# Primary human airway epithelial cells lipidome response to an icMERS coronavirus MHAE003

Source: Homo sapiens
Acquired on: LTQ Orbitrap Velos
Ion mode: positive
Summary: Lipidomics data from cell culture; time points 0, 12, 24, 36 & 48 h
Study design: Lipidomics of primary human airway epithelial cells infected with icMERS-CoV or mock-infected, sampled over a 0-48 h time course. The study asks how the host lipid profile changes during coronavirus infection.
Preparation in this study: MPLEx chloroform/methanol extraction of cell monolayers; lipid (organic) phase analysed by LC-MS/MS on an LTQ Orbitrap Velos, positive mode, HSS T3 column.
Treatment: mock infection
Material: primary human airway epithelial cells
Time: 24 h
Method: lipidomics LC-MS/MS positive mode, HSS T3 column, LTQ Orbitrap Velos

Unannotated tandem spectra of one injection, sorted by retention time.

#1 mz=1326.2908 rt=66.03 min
strong (>30%): 1309.4072 1291.6851 1215.4023 766.8075 765.8164 537.7852
medium (5-30%): 1209.6299 1089.4130 1022.3975 819.8502 804.0989 803.1368 752.5363 735.1359 722.7024 688.7331 538.8252 501.7104

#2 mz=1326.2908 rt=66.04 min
strong (>30%): 1308.4523 1293.6458 1253.3198 989.9277 929.6512 802.9535 793.7858 749.8201 739.8342 723.6603 722.8084 525.9938 309.3297 307.0160
medium (5-30%): 1294.3221 1271.0973 1266.6422 325.3248

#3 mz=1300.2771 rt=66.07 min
strong (>30%): 1282.2456 1255.9504 1226.1451 1188.4146 1060.0751 936.9142 778.6482 774.8373 738.9381 737.7895 723.0687 712.7369 711.8608 602.7362
medium (5-30%): 1183.9960 1149.4381 819.9048 715.6887

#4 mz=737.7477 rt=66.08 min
strong (>30%): 719.9132 681.8121
medium (5-30%): 720.9985 719.2631 708.0367 702.9349 701.7850 696.0367 679.9568 678.0281 677.1846 650.9459 639.8333 632.9779
weak (<5%): 709.9860 682.8553 624.9838 467.6921

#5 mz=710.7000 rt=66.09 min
strong (>30%): 654.5093 598.4467
medium (5-30%): 653.5044 597.4425 542.3848
weak (<5%): 691.5877 514.3523 500.3379 496.4648 492.9537 486.3200 456.4290 401.2263 397.3854 356.3897 311.9124 243.7987 97.1004

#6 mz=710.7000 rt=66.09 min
strong (>30%): 654.7666
medium (5-30%): 692.9520 655.8047 653.7728 652.8915
weak (<5%): 693.9492 692.0109 675.8840 674.9415 666.9425 650.7943 647.9958 635.0087 612.8833 598.7251 597.7294 556.7477 318.3337

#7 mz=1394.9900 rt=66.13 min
strong (>30%): 1360.6583 1351.9355 1349.0747 1336.7009 1335.4174 1322.9003 1279.4996 1192.2456 1057.1587 871.8196 871.0059 848.7755 822.8264 821.7000 820.5792 816.8291 805.7982 703.9896

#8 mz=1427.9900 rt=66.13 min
strong (>30%): 852.7253 851.7385 850.7761 577.7632 576.7887
medium (5-30%): 880.9409 879.8678 877.8917 853.7672 849.9047 833.8652 832.7953 824.8284 823.7345 822.7772 578.7889 575.7660 548.6958

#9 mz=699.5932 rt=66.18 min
strong (>30%): 682.8038 681.7942 430.4736 429.4901
medium (5-30%): 376.4626 375.4532
weak (<5%): 683.7596 447.5168 431.4501 428.8701 411.5049

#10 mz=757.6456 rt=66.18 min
strong (>30%): 739.9437 699.8024
medium (5-30%): 740.8611 738.9978 726.0482 722.0015 701.8442 698.7910 645.7998 644.8615 616.7641 505.5756
weak (<5%): 711.9583 697.9817 626.8718 603.9326 490.8043 483.7453

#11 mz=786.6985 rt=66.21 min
strong (>30%): 768.9669 699.7919 392.4055 184.1619
medium (5-30%): 770.0166 768.0367 750.9624 728.1366 669.9105 645.8907 364.3886
weak (<5%): 729.0269 727.0098 725.9618 668.9419 601.8828 522.5720 504.5538

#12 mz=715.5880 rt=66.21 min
strong (>30%): 120.9955 102.9850
medium (5-30%): 193.0165
weak (<5%): 123.1169 111.1170 109.1013 97.1013 95.0856

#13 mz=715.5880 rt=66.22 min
strong (>30%): 463.4118 445.3109 373.2769
medium (5-30%): 697.8939 211.0535 193.0552
weak (<5%): 698.9240 696.9111 679.9055 659.7904 658.7793 657.8325 655.8220 446.5013 443.7883 377.4659 371.3885 251.2909

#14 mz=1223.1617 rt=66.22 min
strong (>30%): 1206.3254 1092.1683 936.0841 700.1290 699.0754 698.1627 625.8815 621.7035 620.8696
medium (5-30%): 1164.2371 1005.7367 997.4730 700.9658 682.2251 637.6544 629.7332 622.8695 593.7500

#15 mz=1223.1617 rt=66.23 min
strong (>30%): 700.0216 698.9855 698.0325 697.0428 525.8417
medium (5-30%): 1205.5416 1147.3320 1136.3596 1111.4327 1095.1558 686.5420 681.0878 637.7116 612.7761 580.8528 535.2990 526.8363 524.8250

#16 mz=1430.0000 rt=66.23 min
strong (>30%): 1412.8931 1411.8750 1363.5962 1270.5922 980.1351 913.0542 869.8949 853.8215 851.7855 850.6984 829.9435 828.9653 826.0779 804.9021 745.1715 735.0242 529.5915
medium (5-30%): 783.9702

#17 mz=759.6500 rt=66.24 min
strong (>30%): 741.9956 184.1472
medium (5-30%): 743.0295 741.0546 723.9874 703.8590 701.8182 700.9205 618.7789 185.2173
weak (<5%): 728.0140 716.9158 700.0649 519.7000 504.3816 503.4033 282.2901 281.2776

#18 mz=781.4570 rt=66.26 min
strong (>30%): 764.4607 340.1772
medium (5-30%): 725.8591 406.0917
weak (<5%): 762.7195 761.6813 738.1844 697.0690 693.8983 424.7256 408.9941 390.8907 388.7609 341.2486 305.7028 293.3542

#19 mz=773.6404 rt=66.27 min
strong (>30%): 756.9810 756.0454 184.1687
medium (5-30%): 758.0039 739.0111 729.1177 728.3373 718.8944 717.8768 716.8473 714.9993 714.0356 701.8782 700.9241 699.9296 633.9453 605.9059
weak (<5%): 661.5702

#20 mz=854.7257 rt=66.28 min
strong (>30%): 837.0048 713.8533 699.8149
medium (5-30%): 837.9484 836.1312 811.8459 796.8826 795.8251 742.8798 715.1755 598.6405 184.1476
weak (<5%): 798.9202 794.9825 712.8391 669.8323 597.7343 545.5449

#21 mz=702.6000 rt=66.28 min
strong (>30%): 106.9964 105.0006
medium (5-30%): 339.2892 107.9998 106.0041 97.1016
weak (<5%): 653.6882 550.9420 492.0662 432.3019 326.8371 266.2850 205.8281 125.1322 121.1018 111.1168 98.1049 95.0852

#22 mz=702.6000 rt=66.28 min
strong (>30%): 684.8127 432.4808 431.4896 430.4954 364.4220 360.4250
medium (5-30%): 685.8329 683.8323 429.4532 378.3932 339.4185
weak (<5%): 682.8484 670.9725 645.8762 644.8699 433.4633 361.4464 253.3179

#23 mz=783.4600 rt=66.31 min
strong (>30%): 766.6459 765.5717
medium (5-30%): 727.9083 406.7808 342.1381 340.1523
weak (<5%): 726.7650 724.7157 723.6951 710.2764 699.1216 641.0295 632.9189 616.1008 424.6723 291.3383 281.3376 263.3241

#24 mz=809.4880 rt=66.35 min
strong (>30%): 791.9899 791.1035 753.7297 750.6702
medium (5-30%): 781.1724 751.8597 749.9204 736.9645 711.8719 697.8920 697.0480 687.9941 669.0188 643.9840 627.8102 614.8385 554.3824 524.6248

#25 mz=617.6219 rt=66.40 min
strong (>30%): 599.7543
medium (5-30%): 600.5483 581.7821 561.7001 559.6831 533.7757 519.6835 435.5251 407.4906 393.4363 379.4434 351.4342 337.4149 323.3341 309.3095 295.3543 281.3075 267.3205

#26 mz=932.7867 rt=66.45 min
strong (>30%): 184.0733
weak (<5%): 819.9636 601.5143 599.5076 443.1028 374.0596 294.9335 271.1527 254.9588 245.2178 241.8751 156.1388 151.1130 121.1011 107.0844 100.1119 95.0855

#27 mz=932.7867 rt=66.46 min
strong (>30%): 915.1161 897.9796 882.0326
medium (5-30%): 916.1626 914.1403 899.1191 880.0490 870.1060 633.8773 615.7521 603.7764 577.7494
weak (<5%): 874.4260 852.0608 601.7367 599.7539 575.7135 549.7119

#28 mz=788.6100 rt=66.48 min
strong (>30%): 184.2036
medium (5-30%): 770.9968 770.0229 603.7485 185.1886
weak (<5%): 774.0157 772.0001 752.9393 752.0615 732.8240 731.9326 730.9668 729.9493 729.0067 727.8304 647.8939 524.6541 520.7535

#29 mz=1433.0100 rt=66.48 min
strong (>30%): 1415.9934 1415.3911 1414.7394 1386.5513 1376.4700 1375.5618 1188.3127 857.8066 848.6345 830.8524 821.7733 575.7434
medium (5-30%): 1388.7872 1154.1235 910.1180 846.7903 738.9673 712.7823

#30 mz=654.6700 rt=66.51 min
strong (>30%): 636.8910 635.9488
weak (<5%): 637.9918 635.0211 618.8775
